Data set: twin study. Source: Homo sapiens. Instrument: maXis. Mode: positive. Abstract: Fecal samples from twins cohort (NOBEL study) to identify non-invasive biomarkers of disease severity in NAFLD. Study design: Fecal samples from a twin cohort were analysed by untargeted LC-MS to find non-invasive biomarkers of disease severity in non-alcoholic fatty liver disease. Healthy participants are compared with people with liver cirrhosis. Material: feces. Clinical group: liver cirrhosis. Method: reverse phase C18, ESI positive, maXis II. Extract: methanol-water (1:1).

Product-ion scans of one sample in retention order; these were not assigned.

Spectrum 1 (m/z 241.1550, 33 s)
Top (>50%) | 241.156
Mid (4-15%) | 101.059	110.071	123.092	127.049	134.083	168.124	179.118	218.048	222.084

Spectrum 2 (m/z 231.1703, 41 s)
Top (>50%) | 86.095	231.171
High (15-50%) | 132.102	185.164	215.094
Mid (4-15%) | 147.110	183.139	184.095	200.066	208.116

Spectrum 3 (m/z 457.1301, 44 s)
Top (>50%) | 457.134
Mid (4-15%) | 97.029	159.091	175.082	177.059	224.072	228.943	281.115	295.079	437.198

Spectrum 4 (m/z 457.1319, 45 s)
Top (>50%) | 457.137
High (15-50%) | 455.218
Mid (4-15%) | 169.075	180.083	226.070	233.087	282.125	293.114	323.060	337.151

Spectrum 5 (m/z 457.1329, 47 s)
Top (>50%) | 457.136
High (15-50%) | 111.043
Mid (4-15%) | 187.052	228.128	234.128	269.013	284.055	308.120	339.228	455.219

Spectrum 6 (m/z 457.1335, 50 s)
Top (>50%) | 457.133
Mid (4-15%) | 111.042	116.070	123.083	138.059	229.138	286.153	299.113	348.093	455.107

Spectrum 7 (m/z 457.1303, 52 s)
Top (>50%) | 457.131
Mid (4-15%) | 132.036	204.074	275.138	301.106	349.115	401.157	402.112	455.120	455.212

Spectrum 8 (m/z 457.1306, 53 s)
Top (>50%) | 457.131
Mid (4-15%) | 122.095	126.058	132.956	137.065	169.094	217.094	223.072	231.112	270.151

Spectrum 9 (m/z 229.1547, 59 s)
Top (>50%) | 116.069	229.156
High (15-50%) | 86.095
Mid (4-15%) | 117.074	169.085	204.051
Low (<4%) | 95.054	112.089	184.101	205.100

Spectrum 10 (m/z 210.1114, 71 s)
Top (>50%) | 210.113
Mid (4-15%) | 96.045	106.079	131.048	141.037	151.030	168.119	191.076	192.062	207.078

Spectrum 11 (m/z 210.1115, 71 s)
Top (>50%) | 210.114
Mid (4-15%) | 86.094	96.040	107.929	151.076	153.055	155.064	186.123	187.115	194.073

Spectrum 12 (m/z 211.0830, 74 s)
Top (>50%) | 211.084
Mid (4-15%) | 150.991	157.046	157.084	177.128	181.131	194.046	194.114	196.053	202.095
